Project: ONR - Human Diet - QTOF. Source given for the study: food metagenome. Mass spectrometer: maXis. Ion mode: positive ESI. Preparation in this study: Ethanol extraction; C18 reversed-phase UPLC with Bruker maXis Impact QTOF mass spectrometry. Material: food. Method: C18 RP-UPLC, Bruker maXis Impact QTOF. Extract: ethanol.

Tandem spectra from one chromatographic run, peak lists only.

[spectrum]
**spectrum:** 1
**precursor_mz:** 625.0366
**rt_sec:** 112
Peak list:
477.9898|0.046
540.0068|0.123
558.0178|0.034
622.0287|1.000
623.0319|0.188

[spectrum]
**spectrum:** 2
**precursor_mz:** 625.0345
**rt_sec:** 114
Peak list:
477.9898|0.043
540.0069|0.113
558.0170|0.034
622.0289|1.000
623.0319|0.181

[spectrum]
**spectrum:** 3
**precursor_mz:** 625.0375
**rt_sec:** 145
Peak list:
477.9891|0.043
540.0062|0.116
558.0158|0.031
622.0285|1.000
623.0314|0.185

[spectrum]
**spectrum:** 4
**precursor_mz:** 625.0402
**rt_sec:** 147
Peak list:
477.9904|0.043
540.0068|0.108
558.0169|0.033
622.0286|1.000
623.0311|0.172

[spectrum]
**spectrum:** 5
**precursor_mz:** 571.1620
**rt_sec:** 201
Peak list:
427.1159|0.032
461.1273|0.063
469.1378|0.032
509.1650|0.240
511.1669|0.032
571.1633|1.000

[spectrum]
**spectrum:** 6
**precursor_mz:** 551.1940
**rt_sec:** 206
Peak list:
147.0421|0.047
489.1962|0.306
491.1695|0.088
492.1781|0.049
533.1822|0.045
551.1956|1.000

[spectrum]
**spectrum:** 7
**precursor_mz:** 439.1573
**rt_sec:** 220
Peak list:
97.0305|0.028
109.1009|0.137
127.1083|0.039
307.1169|0.064
437.2372|0.027
439.1561|1.000

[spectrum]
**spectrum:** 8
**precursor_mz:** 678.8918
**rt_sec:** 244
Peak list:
106.0283|0.188
226.1185|0.486
243.1115|0.339
323.1313|0.249
339.2084|0.212
340.1600|1.000
349.2039|0.212
389.1930|0.342
523.3798|0.280
551.3703|0.460

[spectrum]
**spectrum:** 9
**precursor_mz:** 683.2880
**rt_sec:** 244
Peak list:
97.0281|0.029
190.0521|0.016
220.0619|0.033
238.0706|0.041
317.0840|0.226
318.0896|0.048
389.1934|0.153
390.1976|0.044
622.0243|0.038
683.2885|1.000

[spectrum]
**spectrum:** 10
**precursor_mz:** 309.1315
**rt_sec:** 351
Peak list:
84.0807|0.061
110.0726|0.120
231.1253|0.060
257.0793|0.054
309.1327|1.000

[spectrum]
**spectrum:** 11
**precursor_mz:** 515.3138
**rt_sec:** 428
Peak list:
85.1026|0.033
86.0972|0.038
104.1070|0.302
146.9825|0.255
184.0736|0.070
313.2745|0.180
314.2800|0.035
415.2219|0.035
459.2490|1.000
460.2514|0.185

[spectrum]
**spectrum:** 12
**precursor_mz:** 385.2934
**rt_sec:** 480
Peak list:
297.2814|0.083
324.3282|0.162
385.2924|1.000

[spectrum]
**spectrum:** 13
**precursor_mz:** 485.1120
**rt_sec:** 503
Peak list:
319.1096|0.086
375.1750|0.050
485.1086|1.000

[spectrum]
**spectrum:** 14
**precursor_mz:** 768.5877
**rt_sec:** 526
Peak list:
86.0963|0.047
146.9820|0.081
184.0736|1.000
185.0805|0.071
195.0050|0.059
577.5172|0.047
707.5013|0.099
709.5164|0.111
766.5776|0.047
768.5840|0.107

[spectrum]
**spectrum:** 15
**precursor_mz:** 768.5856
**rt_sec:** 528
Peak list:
146.9807|0.137
184.0732|1.000
185.0768|0.037
195.0016|0.078
564.5361|0.036
707.4999|0.073
709.5170|0.149
710.5158|0.077
766.5634|0.055
768.5814|0.120

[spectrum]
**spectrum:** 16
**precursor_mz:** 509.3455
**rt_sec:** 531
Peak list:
128.9556|0.056
256.2600|0.193
257.2712|0.048
283.2632|0.155
284.2682|0.073
509.3444|1.000

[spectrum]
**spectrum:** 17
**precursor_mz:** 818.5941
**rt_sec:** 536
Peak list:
146.9824|0.059
184.0738|1.000
185.0763|0.115
631.5632|0.190
632.5692|0.088
633.5833|0.262
634.5838|0.115
635.5961|0.063
759.5321|0.096
818.6058|0.079

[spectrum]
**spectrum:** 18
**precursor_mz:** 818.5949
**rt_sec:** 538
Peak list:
146.9820|0.067
184.0732|1.000
185.0787|0.099
631.5641|0.174
632.5681|0.092
633.5793|0.263
634.5880|0.085
759.5324|0.092
760.5320|0.066
818.6003|0.066

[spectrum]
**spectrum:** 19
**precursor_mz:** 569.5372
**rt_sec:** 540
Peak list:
132.9867|0.054
282.2776|0.078
283.2677|0.070
284.2969|0.122
311.3049|0.103
317.2561|0.100
551.5215|0.147
552.5223|0.072
566.6252|0.055
569.5305|1.000

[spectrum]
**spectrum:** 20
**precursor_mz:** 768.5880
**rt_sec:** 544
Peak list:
146.9813|0.080
184.0732|1.000
195.0034|0.074
563.5384|0.052
707.5068|0.061
709.5151|0.208
710.5157|0.095
766.5807|0.034
768.5856|0.139

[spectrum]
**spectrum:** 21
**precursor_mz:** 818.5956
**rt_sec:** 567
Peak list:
124.9987|0.033
184.0737|1.000
185.0775|0.093
631.5670|0.115
632.5724|0.053
633.5782|0.146
634.5851|0.054

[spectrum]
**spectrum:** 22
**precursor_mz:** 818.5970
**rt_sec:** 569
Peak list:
184.0736|1.000
185.0755|0.092
631.5657|0.110
633.5803|0.199
634.5869|0.087
674.6226|0.030

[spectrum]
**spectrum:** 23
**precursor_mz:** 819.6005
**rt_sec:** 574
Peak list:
146.9806|0.034
184.0733|1.000
185.0747|0.051
631.5662|0.133
632.5663|0.074
633.5833|0.193
634.5827|0.079
759.5184|0.044

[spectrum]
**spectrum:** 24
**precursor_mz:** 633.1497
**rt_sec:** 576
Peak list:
73.0473|0.025
223.0641|0.034
225.0580|0.036
281.0519|0.027
299.0653|0.046
355.0704|0.058
356.0705|0.055
357.0682|0.107
358.0706|0.052
633.1500|1.000

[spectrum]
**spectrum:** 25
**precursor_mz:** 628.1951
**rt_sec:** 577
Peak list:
223.0632|0.460
225.0435|0.273
266.9980|0.179
281.0498|0.215
285.0095|0.375
299.0614|0.323
341.0185|0.227
355.0698|1.000
356.0707|0.378
357.0680|0.190

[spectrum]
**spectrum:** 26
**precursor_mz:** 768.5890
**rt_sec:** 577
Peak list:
146.9823|0.105
184.0734|1.000
195.0040|0.067
709.5112|0.142
710.5165|0.091
768.5880|0.115

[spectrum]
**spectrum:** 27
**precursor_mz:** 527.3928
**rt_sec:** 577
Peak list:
184.8863|0.140
223.1008|0.053
284.8155|0.056
527.3927|1.000

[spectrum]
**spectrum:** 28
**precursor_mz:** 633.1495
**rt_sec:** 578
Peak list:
184.8890|0.035
223.0657|0.049
357.0723|0.109
631.4316|0.037
633.1494|1.000

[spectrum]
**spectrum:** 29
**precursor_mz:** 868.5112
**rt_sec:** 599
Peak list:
104.1081|0.120
184.0736|0.836
208.0004|0.120
305.9830|1.000
307.9749|0.092
605.5447|0.234
683.5971|0.146
685.6099|0.156
866.4985|0.110
868.5063|0.396

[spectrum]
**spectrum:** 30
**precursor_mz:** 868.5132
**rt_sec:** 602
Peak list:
184.0741|0.557
207.9969|0.189
305.9826|1.000
306.9821|0.265
605.5523|0.397
606.5591|0.100
683.6028|0.278
684.5936|0.117
685.6182|0.132
868.5131|0.595

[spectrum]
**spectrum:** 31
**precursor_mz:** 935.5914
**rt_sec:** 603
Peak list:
104.1062|0.085
146.9835|0.102
184.0759|0.083
305.9816|1.000
306.9793|0.170
709.5242|0.115
710.5162|0.116
768.5930|0.152
933.5846|0.067
935.5850|0.324

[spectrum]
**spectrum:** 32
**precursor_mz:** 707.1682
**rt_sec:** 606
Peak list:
223.0646|0.031
224.0645|0.020
299.0623|0.027
300.0611|0.017
355.0715|0.048
356.0735|0.031
357.0696|0.071
373.0986|0.020
431.0880|0.024
707.1678|1.000

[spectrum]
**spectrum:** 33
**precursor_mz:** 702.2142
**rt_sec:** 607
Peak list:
223.0637|0.357
281.0510|0.258
299.0640|0.412
341.0185|0.285
355.0697|1.000
356.0705|0.449
357.0705|0.254
359.0290|0.323
371.1019|0.417
429.0863|0.260

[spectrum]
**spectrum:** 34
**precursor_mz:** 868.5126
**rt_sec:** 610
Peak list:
184.0735|0.506
207.9974|0.111
305.9815|1.000
306.9820|0.117
605.5526|0.248
606.5598|0.113
683.5962|0.200
685.6082|0.154
686.6178|0.098
868.5132|0.419

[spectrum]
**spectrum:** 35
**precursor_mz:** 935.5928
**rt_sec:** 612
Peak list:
109.1010|0.071
283.0211|0.057
303.9874|0.057
305.9804|1.000
306.9813|0.115
709.5234|0.080
768.5940|0.158
769.5909|0.108
770.5869|0.080
935.5878|0.177

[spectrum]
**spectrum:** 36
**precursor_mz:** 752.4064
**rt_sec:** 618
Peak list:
184.0740|0.320
185.0773|0.074
186.0771|0.057
577.5181|0.072
709.3801|1.000
710.3834|0.602
711.3787|0.492
712.3838|0.274
713.3818|0.052

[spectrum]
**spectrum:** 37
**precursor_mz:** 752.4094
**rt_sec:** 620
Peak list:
184.0735|0.237
185.0788|0.043
186.0809|0.033
577.5173|0.051
578.5287|0.037
709.3816|1.000
710.3831|0.544
711.3796|0.481
712.3835|0.243
713.3842|0.043

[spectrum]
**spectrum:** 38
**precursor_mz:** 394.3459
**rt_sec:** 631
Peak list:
95.0876|0.023
134.0965|0.080
135.0997|0.032
149.0249|0.021
184.0744|0.144
264.2704|0.117
322.2508|0.037
323.2603|0.039
394.3469|1.000

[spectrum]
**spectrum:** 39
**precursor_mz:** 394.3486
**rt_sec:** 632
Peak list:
86.0956|0.053
125.0005|0.054
134.0958|0.145
184.0724|0.215
233.1514|0.043
264.2688|0.155
322.2598|0.058
323.2600|0.046
394.3475|1.000

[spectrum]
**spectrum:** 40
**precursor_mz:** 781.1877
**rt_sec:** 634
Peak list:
184.0740|0.303
206.0179|0.036
281.0502|0.036
299.0623|0.039
355.0698|0.071
356.0727|0.069
357.0670|0.081
358.0663|0.033
431.0911|0.033
781.1866|1.000

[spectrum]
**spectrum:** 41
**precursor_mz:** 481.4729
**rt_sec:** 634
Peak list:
198.1837|0.108
225.2350|0.154
226.2174|1.000
227.2210|0.229
243.2464|0.128
281.2957|0.158
282.2818|0.842
283.2846|0.255
299.3055|0.128
310.3111|0.109

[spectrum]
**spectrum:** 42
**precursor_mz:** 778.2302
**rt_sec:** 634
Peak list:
184.0742|0.201
223.0633|0.343
281.0514|0.273
285.0098|0.220
299.0615|0.377
355.0706|1.000
356.0709|0.395
359.0282|0.333
371.1007|0.298
429.0890|0.258

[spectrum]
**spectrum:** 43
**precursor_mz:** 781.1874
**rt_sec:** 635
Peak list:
184.0735|0.292
206.0186|0.047
281.0516|0.038
299.0624|0.069
355.0703|0.135
356.0719|0.095
357.0674|0.070
359.0288|0.056
361.0242|0.042
781.1873|1.000

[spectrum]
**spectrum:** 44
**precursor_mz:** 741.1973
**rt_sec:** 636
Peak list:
149.0446|0.068
184.0736|1.000
225.0444|0.076
281.0504|0.123
282.0538|0.067
299.0617|0.275
300.0627|0.097
355.0677|0.073
359.0284|0.120
415.0373|0.076

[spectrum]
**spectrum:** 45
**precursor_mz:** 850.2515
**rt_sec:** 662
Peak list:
223.0640|0.225
281.0489|0.147
299.0615|0.296
355.0708|1.000
356.0724|0.316
357.0693|0.161
359.0298|0.189
371.1006|0.381
372.1023|0.161
429.0903|0.243

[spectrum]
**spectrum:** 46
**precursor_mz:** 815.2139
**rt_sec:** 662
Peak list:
149.0457|0.148
184.0735|1.000
221.0848|0.160
225.0442|0.149
239.0960|0.188
281.0496|0.160
285.0109|0.176
299.0625|0.232
355.0715|0.571
356.0712|0.229

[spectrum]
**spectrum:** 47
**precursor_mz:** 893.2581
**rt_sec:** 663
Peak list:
223.0642|0.152
281.0519|0.219
299.0604|0.196
355.0706|1.000
356.0703|0.376
357.0700|0.167
359.0304|0.222
371.1026|0.267
372.1022|0.142
429.0920|0.282

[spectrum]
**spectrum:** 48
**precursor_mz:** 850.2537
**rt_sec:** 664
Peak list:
223.0643|0.192
281.0526|0.191
285.0113|0.144
299.0632|0.288
355.0692|1.000
356.0713|0.334
357.0684|0.160
359.0307|0.270
371.0994|0.389
429.0887|0.214

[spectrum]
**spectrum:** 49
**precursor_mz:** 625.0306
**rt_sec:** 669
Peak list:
477.9895|0.040
540.0066|0.101
558.0169|0.033
622.0287|1.000
623.0314|0.175

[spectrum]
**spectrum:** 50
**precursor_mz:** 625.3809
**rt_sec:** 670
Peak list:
477.9896|0.042
540.0065|0.113
558.0171|0.038
622.0286|1.000
623.0317|0.270

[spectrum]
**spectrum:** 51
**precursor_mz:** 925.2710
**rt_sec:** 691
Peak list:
223.0632|0.151
285.0100|0.133
299.0624|0.164
355.0702|1.000
356.0714|0.283
357.0678|0.186
359.0278|0.238
371.1022|0.414
429.0917|0.263
445.1202|0.189

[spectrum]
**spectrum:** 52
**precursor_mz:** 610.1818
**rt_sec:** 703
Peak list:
221.0826|0.317
239.0977|0.430
281.0513|0.168
285.0097|0.385
299.0647|0.425
300.0624|0.139
355.0693|1.000
356.0714|0.343
357.0688|0.141
400.9816|0.192

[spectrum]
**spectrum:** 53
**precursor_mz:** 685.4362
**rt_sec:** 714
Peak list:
685.4359|1.000

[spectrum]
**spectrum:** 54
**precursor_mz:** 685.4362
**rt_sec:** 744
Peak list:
237.1119|0.042
299.0610|0.027
359.0262|0.045
381.1894|0.038
683.3138|0.039
685.4346|1.000

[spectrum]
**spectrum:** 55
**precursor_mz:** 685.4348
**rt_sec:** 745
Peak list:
117.9580|0.041
263.1266|0.033
295.1199|0.033
311.1502|0.029
683.4228|0.050
685.4366|1.000

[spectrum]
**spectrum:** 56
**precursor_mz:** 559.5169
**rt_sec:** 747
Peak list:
559.3847|0.203
559.5149|1.000

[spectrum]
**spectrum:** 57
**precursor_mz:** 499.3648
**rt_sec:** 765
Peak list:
237.1095|0.119
365.1020|0.102
497.3097|0.054
499.3607|1.000

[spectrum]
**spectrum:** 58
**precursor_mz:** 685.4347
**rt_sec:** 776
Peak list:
123.0464|0.047
683.4337|0.040
685.4351|1.000

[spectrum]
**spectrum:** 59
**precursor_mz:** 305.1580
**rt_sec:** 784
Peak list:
167.9937|0.096
303.1430|0.113
305.1567|1.000

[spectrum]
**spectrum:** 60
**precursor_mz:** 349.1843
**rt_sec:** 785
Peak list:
347.1689|0.196
349.1835|1.000

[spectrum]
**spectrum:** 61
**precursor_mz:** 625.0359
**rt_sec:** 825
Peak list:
477.9898|0.041
540.0062|0.108
558.0161|0.035
622.0292|1.000
623.0324|0.183

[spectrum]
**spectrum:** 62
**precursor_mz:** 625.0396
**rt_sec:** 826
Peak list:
477.9894|0.040
540.0064|0.114
558.0166|0.041
622.0287|1.000
623.0316|0.177
